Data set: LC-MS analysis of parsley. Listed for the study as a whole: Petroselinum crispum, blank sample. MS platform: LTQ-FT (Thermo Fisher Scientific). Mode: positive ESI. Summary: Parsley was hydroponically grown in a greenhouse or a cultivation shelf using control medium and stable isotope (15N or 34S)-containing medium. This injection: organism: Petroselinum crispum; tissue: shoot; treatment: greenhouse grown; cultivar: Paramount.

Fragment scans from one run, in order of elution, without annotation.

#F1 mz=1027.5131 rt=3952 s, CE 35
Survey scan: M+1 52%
> 866.3958 100
> 737.4714 63
> 899.4468 40
> 736.4944 24
> 591.4446 22
> 865.3408 13
> 898.4542 12
> 848.3774 8
> 590.3132 7
> 559.5093 5
> 863.5563 4
> 779.6193 4
> 791.6401 4
> 956.6128 3
> 890.1138 2
> 662.4703 2
> 845.5443 2
> 953.3317 2

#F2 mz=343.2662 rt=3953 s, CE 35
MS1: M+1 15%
> 325.2257 100
> 314.3253 8
> 315.3477 5
> 240.1894 4
> 307.3004 4
> 269.3149 2

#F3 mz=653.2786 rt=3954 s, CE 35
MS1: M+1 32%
> 271.0858 100
> 521.0822 65
> 272.0122 46
> 273.0207 41
> 635.2908 33
> 520.0480 12
> 567.2481 10
> 617.2451 9
> 571.8568 7
> 501.3589 7
> 399.3606 6
> 314.9958 5
> 482.4705 5
> 634.0781 4
> 519.1470 4
> 595.2445 4
> 405.2184 4
> 433.2662 4
> 609.1661 4
> 476.3480 4
> 554.3260 3
> 614.0966 3

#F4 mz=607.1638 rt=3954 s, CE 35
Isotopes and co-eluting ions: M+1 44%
> 271.0305 100
> 475.1108 62
> 445.2947 3
> 589.0485 2
> 403.2595 2

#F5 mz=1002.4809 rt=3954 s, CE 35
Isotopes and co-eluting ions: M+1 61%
> 840.3196 100
> 693.3246 35
> 822.4518 14
> 855.2159 10
> 675.3601 5
> 984.2175 4
> 711.0645 3
> 873.3921 3
> 590.1945 3
> 741.2292 3
> 804.6547 2

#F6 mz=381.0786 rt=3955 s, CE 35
> 363.2578 100
> 362.4400 43
> 200.8616 28
> 323.2424 25
> 321.0732 20
> 335.3156 18
> 218.9857 16
> 303.1572 14
> 209.1646 13
> 235.1512 13
> 352.3650 12
> 353.7697 11
> 193.2150 10
> 144.1806 9
> 237.9836 8
> 293.0333 8
> 259.2667 7
> 258.0263 7
> 179.1857 7
> 221.9360 7
> 265.2549 7
> 255.1062 6

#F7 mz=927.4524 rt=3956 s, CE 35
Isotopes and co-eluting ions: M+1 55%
> 765.3319 100
> 676.4076 14
> 644.3874 8
> 747.4423 8
> 891.5051 4
> 873.3184 4
> 789.3349 3
> 807.2988 2
> 909.4216 2

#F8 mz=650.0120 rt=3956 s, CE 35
> 631.5490 100
> 270.9622 56
> 561.3946 51
> 614.1702 43
> 495.3784 40
> 370.9506 38
> 272.2530 34
> 612.2358 32
> 330.1314 31
> 632.4268 31
> 588.1727 31
> 576.2304 30
> 575.3304 29
> 475.9779 28
> 589.3146 26
> 437.1708 22
> 620.3489 20
> 445.2492 20
> 602.2594 20
> 457.5541 19
> 309.1111 18
> 483.2818 18

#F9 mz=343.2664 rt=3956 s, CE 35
> 325.2744 100
> 314.3322 12
> 307.2902 5

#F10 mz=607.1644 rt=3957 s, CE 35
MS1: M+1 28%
> 271.0147 100
> 475.1316 65
> 589.1041 4
> 403.1484 2

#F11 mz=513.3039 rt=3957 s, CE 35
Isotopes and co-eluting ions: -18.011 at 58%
> 351.3105 100
> 495.3269 41
> 453.3406 18
> 477.1981 11
> 209.1122 8
> 455.2772 8
> 297.1134 8
> 467.1090 7
> 325.3059 7
> 383.0424 7
> 381.4558 7
> 321.3219 6
> 367.4554 6
> 485.2267 5
> 465.3892 5
> 433.2562 5
> 267.2256 5
> 375.0748 5
> 237.1268 5
> 439.2025 5
> 496.5146 5
> 432.1910 4

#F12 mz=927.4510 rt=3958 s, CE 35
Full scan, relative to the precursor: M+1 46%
> 765.2860 100
> 676.4323 18
> 644.3848 7
> 747.4910 7
> 873.4417 4
> 891.3855 4
> 855.5625 2
> 789.5814 2
> 730.4980 2

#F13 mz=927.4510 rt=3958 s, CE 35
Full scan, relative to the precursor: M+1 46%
> 766.3331 100
> 765.4983 22
> 677.4253 12
> 748.4296 8
> 892.3916 5
> 645.4325 5
> 910.4219 5
> 676.5262 5
> 874.4108 4
> 790.4449 3
> 644.5046 2

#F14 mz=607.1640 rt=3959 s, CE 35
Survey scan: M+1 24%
> 271.0112 100
> 475.1199 64
> 589.0562 5
> 403.2762 3
> 443.5175 2

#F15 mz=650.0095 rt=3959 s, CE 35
> 631.3776 100
> 271.0894 75
> 605.5157 34
> 596.5454 30
> 632.1721 25
> 448.9973 25
> 543.2137 24
> 561.6179 23
> 492.7538 21
> 385.1762 21
> 516.2648 20
> 603.5616 20
> 301.2141 18
> 433.2556 18
> 547.4547 17
> 241.1878 16
> 387.3076 16
> 414.0212 15
> 568.3078 15
> 591.1357 15
> 415.3707 13
> 327.1130 13

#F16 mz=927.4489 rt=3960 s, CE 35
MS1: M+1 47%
> 765.3218 100
> 676.4284 16
> 644.3499 7
> 747.4747 7
> 891.4578 5
> 873.4290 4
> 789.4958 3
> 807.2733 2

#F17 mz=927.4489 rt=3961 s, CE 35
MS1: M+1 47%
> 766.3431 100
> 765.4633 26
> 677.4429 16
> 748.4361 8
> 645.4351 8
> 874.5102 6
> 892.2776 6
> 790.3978 4
> 676.3692 3
> 910.4492 3
> 808.3875 3
> 644.4975 2
> 747.3568 2
> 856.4595 2
> 731.3738 2

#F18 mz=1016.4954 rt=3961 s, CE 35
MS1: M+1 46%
> 854.2113 100
> 308.2146 41
> 836.3771 20
> 689.4420 18
> 725.2384 16
> 998.2454 16
> 941.3619 15
> 818.3547 15
> 886.9891 15
> 707.3260 9
> 529.3491 8
> 768.2142 6
> 779.4753 6
> 887.6759 5
> 461.0959 5
> 461.7261 5
> 851.2732 5
> 869.5500 4
> 761.3332 4
> 434.1729 4
> 962.6006 4
> 639.3489 4

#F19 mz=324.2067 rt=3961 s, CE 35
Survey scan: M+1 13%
> 268.1145 100
> 212.0898 3

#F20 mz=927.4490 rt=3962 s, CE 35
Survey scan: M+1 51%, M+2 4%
> 766.3869 100
> 765.4917 21
> 677.4225 13
> 748.4651 7
> 874.3755 6
> 645.4406 6
> 892.5228 4
> 676.4169 4
> 789.7867 3
> 910.3912 3
> 644.6038 2
> 790.5491 2

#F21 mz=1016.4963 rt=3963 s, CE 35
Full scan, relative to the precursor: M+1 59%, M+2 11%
> 854.2937 100
> 308.1141 45
> 836.3962 29
> 998.3510 19
> 887.2527 18
> 707.4596 15
> 725.2476 13
> 818.2894 11
> 941.2610 8
> 529.0643 6
> 689.5008 5
> 461.3799 4
> 980.1251 4
> 470.1261 4
> 869.2391 3
> 825.2168 3
> 511.6046 3
> 639.3777 3
> 750.2344 2
> 743.3304 2
> 358.1776 2
> 932.4983 2

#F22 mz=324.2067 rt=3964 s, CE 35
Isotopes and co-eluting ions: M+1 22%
> 268.1852 100
> 212.0242 3

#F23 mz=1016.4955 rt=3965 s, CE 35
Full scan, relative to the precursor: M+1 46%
> 854.2361 100
> 836.2941 38
> 308.1260 34
> 725.4318 25
> 998.4932 23
> 887.2396 21
> 461.4276 19
> 707.4146 14
> 818.2512 13
> 980.4541 10
> 529.4325 8
> 941.3868 7
> 869.4720 7
> 689.3850 7
> 779.4489 6
> 743.5690 4
> 470.2239 4
> 398.1198 3
> 307.1174 3
> 622.1727 3
> 511.3764 2
> 930.3086 2

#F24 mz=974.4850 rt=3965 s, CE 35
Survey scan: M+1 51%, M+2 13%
> 812.3088 100
> 665.3300 49
> 683.2134 13
> 794.3149 9
> 845.3522 6
> 647.2542 6
> 827.2816 5
> 737.4957 5
> 956.3265 5
> 776.6673 2
> 899.3554 2

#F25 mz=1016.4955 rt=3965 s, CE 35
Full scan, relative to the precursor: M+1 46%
> 855.4038 100
> 708.4725 27
> 854.3606 26
> 999.4232 22
> 888.3463 22
> 308.0140 22
> 726.4169 15
> 836.5684 14
> 837.4091 14
> 707.7687 9
> 981.3495 8
> 725.2487 7
> 461.3521 7
> 819.2791 6
> 350.2949 6
> 870.5427 5
> 309.1221 5
> 706.8459 4
> 774.1528 4
> 688.8502 4
> 769.3215 4
> 690.3381 4

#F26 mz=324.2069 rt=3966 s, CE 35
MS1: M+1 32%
> 268.1582 100
> 212.1088 3

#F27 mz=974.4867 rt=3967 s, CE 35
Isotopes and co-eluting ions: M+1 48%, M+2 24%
> 812.2855 100
> 665.3850 53
> 683.3680 18
> 794.3491 11
> 845.2160 11
> 827.2184 10
> 737.4924 4
> 956.5392 4
> 647.4108 4
> 899.4561 3
> 487.3412 3
> 955.8953 3
> 562.3360 2

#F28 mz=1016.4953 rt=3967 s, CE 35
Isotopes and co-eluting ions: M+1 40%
> 855.2739 100
> 999.3878 64
> 308.0092 51
> 837.3976 40
> 708.0891 29
> 888.2198 23
> 690.3921 20
> 854.2794 20
> 942.2385 16
> 981.5552 13
> 309.2527 11
> 529.5944 10
> 530.4282 10
> 801.1788 10
> 963.3055 9
> 870.3942 9
> 836.6288 8
> 689.2982 8
> 855.9021 8
> 376.0471 7
> 341.1750 7
> 819.4266 7

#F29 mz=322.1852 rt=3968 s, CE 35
> 304.1807 100
> 305.0960 50
> 275.9805 41
> 111.0198 23
> 259.3182 14
> 99.0586 13
> 285.9911 13
> 154.9634 11
> 169.0484 11
> 251.1338 11
> 286.9572 10
> 307.9494 10
> 95.0579 9
> 295.2560 9
> 125.1005 9
> 192.1410 9
> 262.2404 9
> 259.9479 9
> 233.0494 8
> 294.3301 8
> 292.2596 8
> 281.0173 7

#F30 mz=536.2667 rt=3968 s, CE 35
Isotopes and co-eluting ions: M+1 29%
> 372.2821 100
> 354.1868 9
> 390.3260 5
> 518.1061 5
> 326.2165 2
> 307.9535 2
